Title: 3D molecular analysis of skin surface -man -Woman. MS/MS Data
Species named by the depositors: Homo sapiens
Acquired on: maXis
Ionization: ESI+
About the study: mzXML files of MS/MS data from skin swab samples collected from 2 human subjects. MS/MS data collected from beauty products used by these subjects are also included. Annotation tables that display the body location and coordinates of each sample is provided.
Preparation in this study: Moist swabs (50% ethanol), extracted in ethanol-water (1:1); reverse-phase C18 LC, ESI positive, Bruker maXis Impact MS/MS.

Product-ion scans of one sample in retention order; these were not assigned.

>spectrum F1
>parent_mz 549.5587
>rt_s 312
Peak m/z      intensity (%)
133.088       51.1
135.004       53.2
245.007       54.2
283.134       64.9
301.844       55.3
497.401       51.1
527.003       71.3
541.138       54.2
546.358       100.0
547.308       94.7
$$$$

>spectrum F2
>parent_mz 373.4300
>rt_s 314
Peak m/z      intensity (%)
103.938       37.2
157.929       42.1
159.071       77.7
168.036       41.3
242.977       40.5
268.262       100.0
281.949       55.4
313.209       45.5
314.142       45.5
328.123       39.7
$$$$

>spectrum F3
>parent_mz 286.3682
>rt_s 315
Peak m/z      intensity (%)
101.056       5.5
172.097       6.6
197.184       6.1
238.248       11.8
248.902       5.4
250.251       11.9
251.256       6.0
268.262       100.0
269.115       6.2
269.266       22.9
$$$$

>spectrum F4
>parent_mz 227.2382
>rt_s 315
Peak m/z      intensity (%)
128.942       76.8
163.954       71.4
193.112       62.5
195.144       87.5
198.116       89.3
209.180       58.9
211.984       75.0
214.093       100.0
225.105       91.1
225.183       89.3
$$$$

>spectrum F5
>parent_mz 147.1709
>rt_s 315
Peak m/z      intensity (%)
98.095        47.1
121.965       37.2
122.068       30.6
127.997       34.7
129.066       24.0
129.112       47.9
131.981       19.0
132.067       41.3
133.959       100.0
144.979       29.8
$$$$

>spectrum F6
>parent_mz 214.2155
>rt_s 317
Peak m/z      intensity (%)
98.093        71.9
153.105       56.1
170.979       64.9
171.083       71.9
173.150       100.0
175.070       91.2
192.999       71.9
199.179       57.9
205.145       85.9
211.932       63.2
$$$$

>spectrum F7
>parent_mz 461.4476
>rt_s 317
Peak m/z      intensity (%)
203.856       48.1
217.073       41.7
223.118       39.8
291.158       53.7
393.308       100.0
394.304       56.5
402.279       40.7
419.289       41.7
442.722       41.7
444.075       41.7
$$$$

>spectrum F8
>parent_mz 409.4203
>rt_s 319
Peak m/z      intensity (%)
119.047       57.8
195.028       53.0
285.967       50.6
318.063       59.0
348.161       74.7
369.206       54.2
371.250       100.0
385.185       55.4
388.147       53.0
400.717       51.8
$$$$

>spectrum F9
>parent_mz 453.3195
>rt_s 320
Peak m/z      intensity (%)
144.107       93.1
160.795       67.2
209.109       81.0
233.047       82.8
264.879       67.2
310.258       82.8
357.719       100.0
393.313       74.1
427.046       77.6
451.267       98.3
$$$$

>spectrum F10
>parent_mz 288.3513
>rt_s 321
Peak m/z      intensity (%)
105.108       56.5
106.082       57.7
133.097       62.4
156.069       53.0
160.132       43.5
200.042       53.0
203.016       56.5
226.220       56.5
233.062       60.0
249.144       100.0
$$$$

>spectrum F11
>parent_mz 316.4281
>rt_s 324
Peak m/z      intensity (%)
131.046       28.9
149.123       30.9
177.927       40.1
197.157       28.9
230.890       30.3
263.230       36.2
269.273       29.6
276.140       29.6
291.114       30.3
314.318       100.0
$$$$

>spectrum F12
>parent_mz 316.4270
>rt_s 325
Peak m/z      intensity (%)
90.999        57.9
106.085       59.2
131.084       61.8
160.939       57.9
199.072       55.3
223.056       75.0
255.119       71.1
269.265       100.0
285.012       55.3
289.000       53.9
$$$$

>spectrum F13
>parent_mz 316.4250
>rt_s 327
Peak m/z      intensity (%)
97.100        63.2
106.081       50.6
141.059       73.6
214.958       49.4
240.004       72.4
246.132       61.0
248.868       52.9
252.077       51.7
269.265       100.0
314.325       86.2
$$$$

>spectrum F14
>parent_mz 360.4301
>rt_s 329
Peak m/z      intensity (%)
220.952       38.1
226.994       34.0
237.129       35.4
255.230       100.0
256.240       34.7
278.974       35.4
280.299       40.8
285.086       37.4
300.205       36.7
304.370       36.7
$$$$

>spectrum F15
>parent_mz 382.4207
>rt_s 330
Peak m/z      intensity (%)
132.096       72.6
282.281       67.7
289.014       61.3
309.148       67.7
323.219       61.3
343.124       85.5
347.208       56.4
366.233       100.0
380.249       56.4
380.339       74.2
$$$$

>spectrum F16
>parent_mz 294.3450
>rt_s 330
Peak m/z      intensity (%)
91.117        29.9
127.092       41.5
140.104       31.1
145.021       26.2
160.131       100.0
161.129       34.2
206.756       26.8
211.982       40.2
218.821       29.9
276.160       31.1
$$$$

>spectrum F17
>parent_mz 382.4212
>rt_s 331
Peak m/z      intensity (%)
107.088       73.1
185.971       69.2
285.153       82.1
309.099       61.5
321.165       65.4
322.260       64.1
361.137       61.5
380.187       98.7
380.270       93.6
380.276       100.0
$$$$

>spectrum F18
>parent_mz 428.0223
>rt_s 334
Peak m/z      intensity (%)
136.917       82.1
172.936       54.3
258.134       39.3
305.105       55.7
323.121       55.0
337.788       40.0
341.132       100.0
346.131       70.0
347.142       40.7
364.140       79.3
$$$$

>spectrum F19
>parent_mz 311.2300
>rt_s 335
Peak m/z      intensity (%)
142.937       100.0
150.051       21.9
207.154       30.3
209.112       23.2
237.089       27.7
279.090       27.1
296.287       23.2
304.759       28.4
305.962       23.9
308.204       31.0
$$$$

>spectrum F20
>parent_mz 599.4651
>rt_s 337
Peak m/z      intensity (%)
124.077       35.7
140.005       28.0
144.930       30.6
160.950       29.9
210.120       35.7
227.141       30.6
311.132       100.0
439.092       34.4
562.386       33.8
597.299       32.5
$$$$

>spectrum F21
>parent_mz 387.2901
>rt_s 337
Peak m/z      intensity (%)
136.917       20.8
153.917       19.6
191.110       23.2
237.126       20.8
305.109       100.0
323.107       28.8
341.127       19.6
346.131       21.2
366.211       21.2
371.999       18.8
$$$$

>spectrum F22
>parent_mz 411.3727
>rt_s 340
Peak m/z      intensity (%)
109.061       84.2
139.979       84.2
222.935       100.0
295.185       75.5
309.873       89.5
323.118       77.2
338.118       96.5
352.923       94.7
368.946       77.2
409.186       75.5
$$$$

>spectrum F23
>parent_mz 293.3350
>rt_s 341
Peak m/z      intensity (%)
102.080       31.7
117.957       31.7
142.120       36.6
160.130       100.0
181.084       38.0
229.989       31.0
255.230       33.1
273.213       45.1
291.185       29.6
291.221       32.4
$$$$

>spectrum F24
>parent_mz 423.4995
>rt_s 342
Peak m/z      intensity (%)
95.076        14.1
150.024       11.7
179.140       12.2
216.194       12.0
320.292       100.0
320.851       10.7
321.296       22.7
327.273       10.9
333.806       10.2
358.160       10.4
$$$$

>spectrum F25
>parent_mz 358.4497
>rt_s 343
Peak m/z      intensity (%)
101.067       74.6
125.059       100.0
147.075       84.7
156.062       78.0
175.109       93.2
243.054       79.7
286.111       76.3
292.296       72.9
301.222       72.9
340.320       86.5
$$$$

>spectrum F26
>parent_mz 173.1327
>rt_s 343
Peak m/z      intensity (%)
112.019       90.7
113.948       63.0
132.013       98.2
143.075       90.7
156.126       88.9
171.093       100.0
$$$$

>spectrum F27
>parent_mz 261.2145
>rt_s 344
Peak m/z      intensity (%)
129.052       45.3
202.985       58.6
217.067       50.6
259.081       49.3
259.166       65.3
259.275       100.0
$$$$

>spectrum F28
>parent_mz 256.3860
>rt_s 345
Peak m/z      intensity (%)
109.099       59.0
124.983       80.3
131.112       59.0
176.952       65.6
213.985       54.1
221.194       100.0
231.761       55.7
231.973       68.8
234.111       60.6
240.261       68.8
$$$$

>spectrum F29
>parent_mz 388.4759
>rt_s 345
Peak m/z      intensity (%)
97.061        19.3
150.016       21.7
168.126       20.9
220.957       18.0
264.872       24.6
269.249       100.0
270.263       18.4
270.274       17.6
295.192       21.3
312.283       19.3
$$$$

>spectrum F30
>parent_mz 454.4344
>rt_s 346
Peak m/z      intensity (%)
113.060       49.0
124.967       48.0
238.000       44.9
255.232       100.0
256.237       77.5
268.903       44.9
370.147       58.2
406.882       52.0
451.240       45.9
452.162       45.9
$$$$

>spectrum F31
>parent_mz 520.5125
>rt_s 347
Peak m/z      intensity (%)
104.105       100.0
132.980       48.2
152.108       47.2
227.131       41.7
295.018       42.6
335.179       52.8
387.904       40.8
479.290       45.4
480.829       39.8
481.322       41.7
$$$$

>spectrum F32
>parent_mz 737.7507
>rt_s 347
Peak m/z      intensity (%)
182.046       68.9
286.984       64.9
301.872       64.9
386.342       68.9
391.356       70.1
395.817       75.3
409.242       81.8
523.250       100.0
532.609       67.5
703.467       67.5
$$$$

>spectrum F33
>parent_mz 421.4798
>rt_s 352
Peak m/z      intensity (%)
135.004       80.9
145.062       66.6
203.925       85.7
211.047       84.1
227.071       87.3
237.126       68.3
318.269       69.9
384.919       68.3
386.971       77.8
419.151       100.0
$$$$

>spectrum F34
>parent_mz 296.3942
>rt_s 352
Peak m/z      intensity (%)
100.074       83.9
122.079       74.2
143.124       91.9
160.127       91.9
193.948       72.5
212.135       100.0
216.795       72.5
231.176       85.5
265.183       72.5
284.112       74.2
$$$$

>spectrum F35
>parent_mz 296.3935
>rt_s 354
Peak m/z      intensity (%)
117.068       63.8
133.901       60.9
147.993       66.7
155.047       63.8
161.131       72.5
185.036       56.5
240.243       73.9
252.858       69.6
257.245       100.0
279.193       72.5
$$$$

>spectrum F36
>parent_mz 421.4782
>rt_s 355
Peak m/z      intensity (%)
135.000       82.8
218.953       77.6
229.157       72.4
276.014       70.6
296.283       100.0
308.281       72.4
321.946       70.6
377.062       86.2
384.696       96.5
419.167       70.6
$$$$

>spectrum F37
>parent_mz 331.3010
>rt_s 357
Peak m/z      intensity (%)
199.047       48.5
205.194       49.5
208.942       45.6
230.167       43.6
253.215       100.0
283.094       54.4
289.152       44.6
313.178       48.5
313.283       39.6
317.152       45.6
$$$$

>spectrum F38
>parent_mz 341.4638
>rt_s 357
Peak m/z      intensity (%)
135.083       100.0
149.026       83.0
213.113       76.3
257.250       88.1
282.174       78.0
297.295       67.8
311.093       69.5
324.174       79.6
339.246       83.0
339.339       76.3
$$$$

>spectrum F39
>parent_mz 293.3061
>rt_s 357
Peak m/z      intensity (%)
81.972        52.9
116.042       32.8
157.098       37.8
160.128       100.0
161.139       32.8
171.101       31.9
273.215       34.4
274.216       34.4
291.162       31.1
291.223       31.1
$$$$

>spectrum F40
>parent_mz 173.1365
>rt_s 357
Peak m/z      intensity (%)
96.997        100.0
124.966       72.1
171.143       53.0
$$$$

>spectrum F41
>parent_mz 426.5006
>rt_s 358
Peak m/z      intensity (%)
95.087        72.4
105.073       69.6
119.086       100.0
148.117       75.4
154.092       65.2
203.065       66.7
271.153       63.8
287.071       85.5
357.155       65.2
405.102       59.4
$$$$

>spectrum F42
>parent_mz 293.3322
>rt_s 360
Peak m/z      intensity (%)
135.000       56.7
142.127       53.0
160.133       100.0
171.998       53.0
229.028       60.2
253.131       55.5
255.228       54.2
273.228       71.1
291.155       49.4
291.233       55.5
$$$$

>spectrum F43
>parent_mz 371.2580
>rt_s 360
Peak m/z      intensity (%)
129.090       33.3
208.968       37.1
229.136       35.8
253.212       100.0
268.250       28.3
327.187       39.0
339.158       27.1
360.809       27.1
369.205       37.1
369.227       29.6
$$$$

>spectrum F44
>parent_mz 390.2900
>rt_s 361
Peak m/z      intensity (%)
197.224       45.5
222.991       36.4
223.129       68.2
238.224       49.1
243.165       43.6
290.236       38.2
311.195       44.6
337.207       48.2
388.241       100.0
388.759       42.7
$$$$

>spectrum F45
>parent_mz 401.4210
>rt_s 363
Peak m/z      intensity (%)
281.238       41.9
296.295       100.0
311.289       38.7
311.960       35.5
319.281       49.2
320.124       32.2
337.898       33.1
375.904       33.1
399.224       30.6
399.399       41.1
$$$$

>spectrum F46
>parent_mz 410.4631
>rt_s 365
Peak m/z      intensity (%)
182.969       72.3
264.297       72.3
291.291       69.3
292.995       83.1
321.265       78.5
346.093       89.2
351.131       100.0
353.265       80.0
369.132       86.2
408.377       78.5
$$$$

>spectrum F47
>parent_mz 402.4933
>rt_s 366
Peak m/z      intensity (%)
95.082        39.0
149.019       31.7
211.122       30.9
283.260       100.0
290.019       55.3
290.246       47.2
297.302       37.4
329.191       41.5
336.003       36.6
359.131       41.5
$$$$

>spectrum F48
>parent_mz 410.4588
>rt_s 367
Peak m/z      intensity (%)
103.066       78.1
132.100       73.4
133.082       87.5
198.767       71.9
290.287       89.0
290.700       76.6
320.951       100.0
354.229       79.7
386.843       73.4
404.214       89.0
$$$$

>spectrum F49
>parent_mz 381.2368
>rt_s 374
Peak m/z      intensity (%)
111.076       61.0
220.865       71.1
229.959       91.5
251.045       61.0
262.166       93.1
271.149       66.1
298.241       83.0
337.200       100.0
338.165       76.2
362.860       83.0
$$$$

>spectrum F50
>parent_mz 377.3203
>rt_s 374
Peak m/z      intensity (%)
295.206       17.3
296.219       13.8
297.236       100.0
298.241       28.3
300.228       18.4
337.216       16.6
339.187       17.0
349.105       17.0
375.163       14.8
375.352       15.2
$$$$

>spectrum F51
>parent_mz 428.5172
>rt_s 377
Peak m/z      intensity (%)
100.045       20.1
109.099       19.7
124.117       19.7
191.104       18.1
241.153       21.2
263.162       20.1
303.367       18.5
309.275       100.0
310.277       53.3
421.362       25.5
$$$$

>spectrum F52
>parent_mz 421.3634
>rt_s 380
Peak m/z      intensity (%)
307.164       11.9
336.163       8.9
341.265       100.0
342.266       32.7
343.138       9.7
350.803       9.3
353.098       10.5
381.189       11.5
414.682       9.5
418.699       8.9
$$$$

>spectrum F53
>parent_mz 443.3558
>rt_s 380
Peak m/z      intensity (%)
115.109       81.1
147.123       81.1
195.161       79.3
253.783       91.4
265.022       79.3
276.206       84.5
351.194       100.0
367.137       84.5
419.170       96.5
440.289       86.2
$$$$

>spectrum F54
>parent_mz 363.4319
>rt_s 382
Peak m/z      intensity (%)
89.051        36.8
117.090       43.8
133.077       36.0
183.063       46.5
195.119       100.0
213.221       35.1
241.003       34.2
293.813       36.0
361.187       36.0
361.234       38.6
$$$$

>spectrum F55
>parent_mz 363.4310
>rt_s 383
Peak m/z      intensity (%)
83.904        96.4
113.128       62.5
127.155       100.0
133.086       82.1
151.089       92.9
154.149       71.5
177.108       58.9
195.126       83.9
196.122       73.2
327.213       71.5
$$$$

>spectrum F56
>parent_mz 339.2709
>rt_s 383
Peak m/z      intensity (%)
109.095       72.6
179.937       74.5
293.125       94.1
293.159       96.1
298.150       100.0
301.147       100.0
314.041       82.3
324.322       76.5
324.372       90.2
337.083       72.6
$$$$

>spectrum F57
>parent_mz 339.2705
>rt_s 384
Peak m/z      intensity (%)
120.022       37.6
142.936       100.0
147.111       33.8
170.075       41.4
301.137       58.6
301.165       33.1
301.223       36.8
324.325       57.9
337.099       36.8
337.255       36.8
$$$$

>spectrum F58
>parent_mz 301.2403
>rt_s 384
Peak m/z      intensity (%)
121.027       92.1
153.069       100.0
168.196       68.6
212.843       78.4
215.993       80.4
219.080       86.3
235.966       92.1
238.117       76.5
239.119       90.2
285.301       88.2
$$$$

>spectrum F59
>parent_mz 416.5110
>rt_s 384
Peak m/z      intensity (%)
136.914       28.1
208.077       30.4
218.186       33.3
297.278       100.0
299.285       23.6
305.750       34.5
333.133       25.8
352.146       23.0
352.351       39.1
384.705       28.1
$$$$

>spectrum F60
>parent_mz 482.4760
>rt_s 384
Peak m/z      intensity (%)
177.108       27.4
270.185       27.4
270.894       35.4
275.142       39.6
283.260       100.0
288.195       33.5
354.348       26.2
401.267       56.7
425.744       28.7
466.861       35.4
$$$$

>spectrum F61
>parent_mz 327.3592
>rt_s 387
Peak m/z      intensity (%)
109.097       57.5
112.924       56.3
137.007       50.6
193.115       58.6
210.925       65.5
234.294       48.3
285.273       100.0
285.304       59.8
310.303       41.4
325.323       50.6
$$$$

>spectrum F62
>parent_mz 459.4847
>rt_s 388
Peak m/z      intensity (%)
188.093       94.1
263.146       90.2
286.936       90.2
320.160       90.2
327.201       100.0
392.199       92.2
401.143       92.2
415.176       100.0
429.290       94.1
457.268       98.0
$$$$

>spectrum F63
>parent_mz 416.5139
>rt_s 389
Peak m/z      intensity (%)
109.018       48.7
135.118       43.4
144.849       39.8
178.108       44.3
211.131       42.5
214.119       46.0
297.209       46.0
297.273       100.0
298.284       48.7
318.886       46.0
$$$$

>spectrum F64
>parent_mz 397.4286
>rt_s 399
Peak m/z      intensity (%)
85.928        19.2
133.049       15.6
188.096       19.2
194.956       14.7
271.154       100.0
272.152       28.3
273.162       14.7
353.895       15.3
374.155       15.3
395.255       20.5
$$$$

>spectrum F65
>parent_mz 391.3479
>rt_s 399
Peak m/z      intensity (%)
182.060       29.4
213.076       25.2
277.706       31.5
286.179       26.6
295.230       28.0
309.211       30.8
311.256       100.0
312.248       56.0
349.169       25.9
358.228       27.3
$$$$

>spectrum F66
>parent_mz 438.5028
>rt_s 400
Peak m/z      intensity (%)
119.084       64.7
121.057       67.7
175.114       100.0
183.941       61.8
305.955       82.3
315.173       100.0
402.750       69.1
414.272       69.1
420.945       69.1
435.247       61.8
$$$$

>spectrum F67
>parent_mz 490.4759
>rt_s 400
Peak m/z      intensity (%)
177.108       43.9
221.117       40.3
343.207       42.5
353.666       42.5
391.060       45.3
396.240       43.2
479.826       42.5
482.541       55.4
483.166       53.2
487.355       100.0
$$$$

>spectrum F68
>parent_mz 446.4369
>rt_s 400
Peak m/z      intensity (%)
199.121       100.0
229.220       58.9
283.924       45.8
309.193       44.9
330.358       44.9
362.750       54.2
407.183       45.8
426.326       52.3
435.294       47.7
443.332       84.1
$$$$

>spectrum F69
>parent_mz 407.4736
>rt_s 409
Peak m/z      intensity (%)
133.087       34.6
173.051       16.7
177.107       16.4
213.213       22.8
221.143       18.4
239.144       100.0
257.240       24.2
258.240       20.5
303.894       15.8
341.263       23.6
$$$$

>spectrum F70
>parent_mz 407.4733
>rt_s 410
Peak m/z      intensity (%)
177.113       57.9
178.115       56.6
213.214       55.3
239.148       100.0
257.243       65.8
344.221       55.3
349.160       56.6
363.312       55.3
363.997       65.8
367.204       56.6
$$$$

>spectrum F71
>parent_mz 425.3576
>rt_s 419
Peak m/z      intensity (%)
109.097       54.8
139.114       50.5
233.199       48.4
242.177       49.5
274.149       50.5
315.265       51.6
369.225       59.1
370.859       66.7
385.175       100.0
411.378       53.8
$$$$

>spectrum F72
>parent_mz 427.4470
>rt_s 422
Peak m/z      intensity (%)
111.109       72.6
146.118       71.0
201.980       71.0
300.105       67.7
324.316       64.5
359.038       69.4
359.268       88.7
394.191       82.3
395.203       67.7
425.204       100.0
$$$$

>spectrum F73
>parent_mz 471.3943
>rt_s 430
Peak m/z      intensity (%)
143.938       67.5
177.116       76.6
177.214       61.0
221.132       64.9
232.125       76.6
389.296       62.3
413.201       61.0
453.006       61.0
469.300       87.0
469.332       100.0
$$$$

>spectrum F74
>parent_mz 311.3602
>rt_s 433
Peak m/z      intensity (%)
91.052        61.1
118.039       87.1
192.836       77.8
203.118       85.2
241.125       77.8
255.192       100.0
268.841       75.9
277.205       79.6
306.000       75.9
308.333       70.4
$$$$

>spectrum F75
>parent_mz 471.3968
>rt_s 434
Peak m/z      intensity (%)
144.064       81.3
177.105       72.0
195.129       89.3
235.169       78.6
254.135       60.0
391.337       100.0
411.289       70.6
450.298       70.6
452.331       69.3
453.331       65.3
$$$$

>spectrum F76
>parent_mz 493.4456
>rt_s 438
Peak m/z      intensity (%)
136.946       12.4
146.181       13.1
177.121       12.6
221.149       15.5
318.169       12.9
413.320       100.0
414.319       25.2
415.332       17.5
460.298       15.1
474.185       11.9
$$$$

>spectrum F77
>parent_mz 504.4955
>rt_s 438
Peak m/z      intensity (%)
133.082       57.7
146.089       57.7
190.116       61.8
229.805       62.9
385.286       58.7
391.234       74.2
454.400       62.9
493.769       67.0
501.372       90.7
501.844       100.0
$$$$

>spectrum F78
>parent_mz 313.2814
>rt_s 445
Peak m/z      intensity (%)
107.965       100.0
178.060       97.6
257.233       59.5
272.902       47.6
293.055       95.2
311.160       83.3
311.215       78.6
$$$$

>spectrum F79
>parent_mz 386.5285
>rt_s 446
Peak m/z      intensity (%)
150.046       16.8
187.984       16.8
217.795       19.9
308.165       16.2
338.376       48.6
349.968       16.5
350.395       19.9
368.384       100.0
369.389       21.8
370.415       17.8
$$$$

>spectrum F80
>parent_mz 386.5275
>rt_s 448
Peak m/z      intensity (%)
228.227       16.0
266.988       20.8
309.263       16.0
325.936       18.8
366.369       28.7
368.387       100.0
369.390       26.6
369.432       27.3
384.188       55.9
384.295       25.2
$$$$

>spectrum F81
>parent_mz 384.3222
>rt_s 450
Peak m/z      intensity (%)
179.945       42.6
203.008       35.7
272.066       100.0
273.072       39.5
277.947       53.5
309.672       48.8
338.386       49.6
350.366       79.8
351.913       40.3
368.386       50.4
$$$$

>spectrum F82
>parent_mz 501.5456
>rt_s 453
Peak m/z      intensity (%)
110.101       69.2
133.083       66.6
151.037       62.8
152.071       56.4
265.961       64.1
284.260       100.0
357.102       62.8
481.854       74.4
486.316       80.8
499.351       56.4
$$$$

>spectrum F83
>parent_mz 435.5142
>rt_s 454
Peak m/z      intensity (%)
151.100       61.1
221.137       64.5
239.147       100.0
285.273       48.9
319.199       56.7
322.099       57.8
329.313       50.0
369.292       64.5
393.224       56.7
433.331       53.3
$$$$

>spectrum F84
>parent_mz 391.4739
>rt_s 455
Peak m/z      intensity (%)
111.120       33.1
139.081       28.3
141.163       24.7
151.091       28.9
177.108       28.3
195.125       100.0
198.231       29.5
252.188       25.3
331.259       29.5
353.281       29.5
$$$$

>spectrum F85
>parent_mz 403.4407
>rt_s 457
Peak m/z      intensity (%)
134.998       7.8
171.083       6.9
171.136       100.0
171.170       8.8
172.140       21.7
213.852       8.0
312.301       7.8
313.096       8.2
349.191       8.4
401.271       8.8
$$$$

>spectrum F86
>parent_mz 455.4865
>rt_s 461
Peak m/z      intensity (%)
200.107       83.1
303.136       78.0
314.217       79.7
334.221       76.3
361.323       79.7
412.085       84.7
415.270       94.9
443.531       81.3
453.300       100.0
453.344       76.3
$$$$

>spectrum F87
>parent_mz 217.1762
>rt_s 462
Peak m/z      intensity (%)
82.917        100.0
101.094       89.4
156.888       89.4
215.151       91.5
$$$$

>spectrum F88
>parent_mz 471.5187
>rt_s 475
Peak m/z      intensity (%)
200.211       82.0
313.308       73.8
343.916       77.0
351.198       75.4
368.190       83.6
375.195       100.0
418.671       78.7
434.261       75.4
464.822       91.8
469.932       85.2
$$$$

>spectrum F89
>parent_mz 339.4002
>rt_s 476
Peak m/z      intensity (%)
133.975       65.9
182.095       68.1
183.117       51.1
203.091       95.7
214.000       78.7
221.215       83.0
263.221       100.0
302.208       95.7
308.683       25.5
337.105       93.6
$$$$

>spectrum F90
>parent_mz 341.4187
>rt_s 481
Peak m/z      intensity (%)
129.089       74.4
130.902       82.9
190.039       100.0
204.955       51.0
240.234       65.9
266.127       46.8
302.149       65.9
330.901       53.2
339.260       78.7
339.286       57.4
$$$$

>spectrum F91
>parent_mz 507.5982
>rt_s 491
Peak m/z      intensity (%)
113.851       78.8
133.083       70.6
155.176       52.9
177.110       52.9
221.132       52.9
239.153       65.9
283.184       91.7
313.306       100.0
377.225       54.1
485.786       62.3
$$$$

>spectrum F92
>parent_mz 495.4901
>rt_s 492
Peak m/z      intensity (%)
129.930       41.1
221.147       40.5
226.948       29.1
246.929       27.9
363.983       32.3
430.896       35.5
454.277       27.9
456.889       29.8
493.309       86.1
493.804       100.0
$$$$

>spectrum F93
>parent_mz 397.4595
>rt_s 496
Peak m/z      intensity (%)
191.154       84.5
196.127       89.6
200.958       75.9
205.243       100.0
266.283       74.1
313.911       81.0
324.895       98.2
364.393       86.2
383.118       84.5
384.725       74.1
$$$$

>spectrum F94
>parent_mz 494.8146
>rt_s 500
Peak m/z      intensity (%)
181.025       98.3
290.222       68.3
328.106       100.0
353.323       86.6
406.979       68.3
487.651       78.3
492.556       83.3
493.206       81.7
493.301       83.3
494.809       100.0
$$$$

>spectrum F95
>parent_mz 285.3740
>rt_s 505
Peak m/z      intensity (%)
104.074       100.0
121.081       95.7
132.112       84.8
137.126       80.4
167.134       95.7
195.768       60.9
215.046       95.7
219.177       80.4
283.130       80.4
$$$$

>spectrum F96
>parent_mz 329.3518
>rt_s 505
Peak m/z      intensity (%)
117.086       98.0
142.167       84.0
163.145       66.0
206.962       36.0
217.123       46.0
222.777       60.0
286.276       100.0
286.303       52.0
287.280       82.0
313.276       56.0
$$$$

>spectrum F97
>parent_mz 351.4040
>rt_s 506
Peak m/z      intensity (%)
135.002       48.1
158.894       38.9
158.954       64.8
161.161       45.4
200.172       48.1
245.763       45.4
265.958       38.0
313.305       42.6
329.964       58.3
349.182       100.0
$$$$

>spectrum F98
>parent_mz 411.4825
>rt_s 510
Peak m/z      intensity (%)
143.862       70.5
209.040       67.2
250.293       67.2
289.074       70.5
297.042       88.5
308.110       67.2
368.656       100.0
409.271       93.4
409.319       70.5
409.391       72.1
$$$$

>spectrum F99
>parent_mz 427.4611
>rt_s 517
Peak m/z      intensity (%)
134.997       100.0
206.893       69.7
209.034       62.1
226.953       68.1
311.291       57.6
348.161       57.6
362.917       63.6
380.431       72.7
410.428       57.6
412.189       68.1
$$$$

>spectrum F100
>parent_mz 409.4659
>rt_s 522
Peak m/z      intensity (%)
108.904       78.7
176.918       73.7
219.838       83.6
319.690       72.1
353.170       100.0
376.661       78.7
378.072       73.7
381.970       75.4
402.204       73.7
407.312       91.8
$$$$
